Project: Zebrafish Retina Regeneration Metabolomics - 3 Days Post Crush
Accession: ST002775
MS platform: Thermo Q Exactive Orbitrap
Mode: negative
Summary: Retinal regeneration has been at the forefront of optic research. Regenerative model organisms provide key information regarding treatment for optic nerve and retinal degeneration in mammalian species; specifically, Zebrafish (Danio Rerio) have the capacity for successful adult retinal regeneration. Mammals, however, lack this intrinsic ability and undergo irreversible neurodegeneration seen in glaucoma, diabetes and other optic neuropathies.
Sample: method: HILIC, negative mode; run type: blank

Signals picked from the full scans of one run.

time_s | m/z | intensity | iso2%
300 | 144.923 | 1.4e6 | -
300 | 105.018 | 3.5e5 | -
302 | 202.987 | 2.6e5 | -
303 | 116.928 | 3.1e7 | -
305 | 136.107 | 5.9e5 | -
305 | 154.947 | 2.4e5 | -
306 | 117.928 | 3.5e6 | -
308 | 174.955 | 2.6e5 | -
309 | 272.884 | 2.3e6 | -
309 | 195.906 | 1.4e6 | -
309 | 273.884 | 5.1e5 | 7
309 | 286.913 | 5.0e5 | -
309 | 368.872 | 2.4e5 | -
311 | 194.906 | 9.8e6 | 2
311 | 158.939 | 9.2e6 | -
311 | 118.926 | 1.0e6 | -
311 | 235.954 | 9.5e5 | -
311 | 134.894 | 5.7e5 | -
311 | 350.862 | 5.7e5 | 14
312 | 116.928 | 3.4e7 | -
314 | 141.016 | 8.4e6 | -
314 | 217.003 | 3.1e6 | -
314 | 310.903 | 6.0e5 | -
314 | 290.895 | 4.3e5 | -
315 | 232.925 | 1.7e6 | -
315 | 154.947 | 3.6e5 | -
316 | 158.938 | 7.5e6 | -
316 | 313.932 | 4.2e5 | -
316 | 233.925 | 2.8e5 | -
316 | 292.892 | 2.7e5 | -
317 | 174.955 | 3.1e5 | -
317 | 292.947 | 2.5e5 | -
318 | 141.016 | 1.5e7 | -
321 | 116.928 | 3.4e7 | -
322 | 118.926 | 1.0e6 | -
322 | 192.911 | 4.7e5 | -
323 | 119.034 | 4.8e6 | -
323 | 117.928 | 3.9e6 | -
323 | 237.872 | 4.2e5 | -
324 | 240.871 | 6.8e5 | -
324 | 215.010 | 5.3e5 | -
324 | 238.870 | 4.9e5 | -
324 | 234.873 | 4.0e5 | -
324 | 242.873 | 2.8e5 | -
324 | 239.872 | 2.4e5 | -
324 | 236.871 | 2.3e5 | -
326 | 116.928 | 3.0e7 | -
326 | 156.990 | 1.4e6 | 8
326 | 75.008 | 7.2e5 | -
326 | 136.107 | 6.1e5 | -
327 | 317.978 | 6.7e5 | -
327 | 316.980 | 5.1e5 | 34
327 | 299.007 | 3.9e5 | -
327 | 127.014 | 2.6e5 | -
328 | 141.016 | 4.4e7 | -
328 | 158.939 | 9.7e6 | -
328 | 89.023 | 2.7e6 | -
328 | 236.953 | 1.6e6 | -
328 | 129.055 | 6.8e5 | -
328 | 101.023 | 5.8e5 | -
328 | 398.983 | 2.5e5 | -
328 | 399.981 | 2.3e5 | -
329 | 99.925 | 2.5e5 | -
330 | 116.928 | 2.8e7 | -
330 | 215.010 | 5.0e5 | -
330 | 201.906 | 4.4e5 | -
330 | 187.097 | 2.3e5 | -
330 | 174.934 | 2.3e5 | -
331 | 124.007 | 1.2e6 | -
331 | 136.107 | 5.7e5 | -
331 | 208.985 | 2.5e5 | -
332 | 119.034 | 4.8e6 | -
332 | 146.965 | 4.5e6 | -
332 | 131.034 | 9.5e5 | -
335 | 141.019 | 4.8e5 | -
336 | 116.928 | 1.4e7 | -
338 | 141.016 | 1.3e8 | 1
338 | 387.027 | 2.1e6 | 2
338 | 551.034 | 6.1e5 | -
338 | 633.037 | 3.1e5 | -
339 | 223.020 | 8.3e6 | 1
339 | 142.020 | 5.6e6 | 1
339 | 305.024 | 4.4e6 | 1
339 | 127.000 | 4.1e6 | 1
339 | 143.991 | 1.3e6 | -
339 | 469.030 | 1.1e6 | -
339 | 209.004 | 3.1e5 | -
339 | 291.008 | 2.7e5 | -
339 | 99.006 | 2.3e5 | -
340 | 141.020 | 3.4e5 | -
343 | 117.928 | 2.1e6 | -
343 | 116.972 | 3.2e5 | -
344 | 101.980 | 5.8e5 | -
344 | 119.946 | 4.6e5 | -
345 | 236.953 | 1.2e6 | -
345 | 201.906 | 2.9e5 | -
346 | 116.928 | 2.0e7 | -
348 | 117.928 | 2.4e6 | -
348 | 117.018 | 1.9e6 | -
350 | 155.001 | 3.7e6 | -
350 | 201.997 | 7.9e5 | -
350 | 118.022 | 6.1e5 | -
351 | 119.034 | 4.4e6 | -
352 | 254.962 | 4.1e5 | -
352 | 101.023 | 3.1e5 | -
353 | 145.050 | 1.1e6 | -
354 | 116.928 | 2.1e7 | -
356 | 141.016 | 2.3e7 | -
357 | 116.928 | 2.4e7 | -
362 | 341.110 | 3.8e6 | 2
362 | 401.131 | 3.8e6 | 2
362 | 377.087 | 3.7e6 | 33
362 | 404.106 | 2.7e6 | 2
362 | 459.046 | 1.7e6 | 5
362 | 426.127 | 9.4e5 | -
362 | 483.135 | 5.0e5 | -
362 | 441.035 | 2.7e5 | -
363 | 131.034 | 1.8e6 | -
363 | 136.107 | 3.1e5 | -
364 | 116.928 | 2.2e7 | -
364 | 129.055 | 4.0e5 | -
366 | 155.001 | 4.3e6 | -
367 | 116.928 | 2.3e7 | -
367 | 196.073 | 6.5e5 | -
368 | 141.016 | 1.9e7 | -
368 | 117.928 | 2.6e6 | -
369 | 116.928 | 2.3e7 | -
370 | 155.001 | 4.7e6 | -
370 | 129.055 | 4.0e5 | -
370 | 101.023 | 2.8e5 | -
376 | 116.928 | 2.4e7 | -
376 | 155.001 | 4.8e6 | -
376 | 117.928 | 2.7e6 | -
376 | 129.055 | 4.1e5 | -
380 | 117.928 | 2.6e6 | -
385 | 116.928 | 2.3e7 | -
385 | 313.932 | 4.7e5 | -
388 | 154.947 | 5.3e5 | -
388 | 129.055 | 3.8e5 | -
388 | 314.928 | 3.7e5 | -
388 | 434.862 | 3.0e5 | -
392 | 101.023 | 3.1e5 | -
394 | 174.040 | 1.3e6 | -
399 | 141.016 | 1.6e7 | -
399 | 154.947 | 5.5e5 | -
402 | 155.001 | 5.4e6 | -
402 | 101.023 | 2.8e5 | -
404 | 116.928 | 2.3e7 | -
404 | 141.016 | 1.5e7 | -
404 | 138.970 | 3.6e5 | -
406 | 116.928 | 2.3e7 | -
406 | 133.013 | 3.1e5 | -
407 | 155.001 | 5.5e6 | -
407 | 129.055 | 4.0e5 | -
408 | 172.958 | 6.9e6 | -
408 | 232.979 | 1.2e6 | -
408 | 374.896 | 2.6e5 | -
411 | 233.925 | 9.6e5 | -
411 | 154.947 | 5.6e5 | -
412 | 232.925 | 6.2e6 | -
412 | 117.928 | 2.6e6 | -
413 | 310.903 | 4.5e6 | -
413 | 293.892 | 3.8e5 | -
413 | 368.872 | 3.0e5 | -
414 | 292.892 | 1.9e6 | -
414 | 370.870 | 1.6e6 | -
414 | 312.900 | 6.0e5 | -
415 | 117.928 | 2.6e6 | -
415 | 234.922 | 6.4e5 | -
415 | 257.975 | 5.9e5 | -
416 | 101.023 | 2.6e5 | -
417 | 235.954 | 7.2e5 | -
419 | 116.928 | 2.2e7 | -
419 | 133.013 | 3.7e5 | -
419 | 97.040 | 2.9e5 | -
421 | 430.837 | 2.3e5 | -
423 | 133.013 | 3.2e5 | -
424 | 174.955 | 4.6e5 | -
425 | 311.903 | 9.1e5 | -
425 | 173.957 | 7.2e5 | -
425 | 372.867 | 2.6e5 | -
425 | 294.889 | 2.5e5 | -
427 | 141.016 | 1.5e7 | -
429 | 116.928 | 2.3e7 | -
429 | 146.045 | 6.2e5 | -
430 | 154.947 | 5.5e5 | -
430 | 129.055 | 4.0e5 | -
431 | 335.953 | 3.2e5 | -
431 | 308.100 | 2.8e5 | -
433 | 133.013 | 4.1e5 | -
433 | 101.023 | 2.5e5 | -
434 | 370.924 | 2.4e5 | -
438 | 116.928 | 2.2e7 | -
439 | 141.016 | 1.5e7 | -
440 | 292.947 | 1.0e6 | -
440 | 129.055 | 3.7e5 | -
442 | 141.016 | 1.5e7 | -
443 | 119.034 | 4.1e6 | -
443 | 101.023 | 2.6e5 | -
445 | 116.928 | 2.1e7 | -
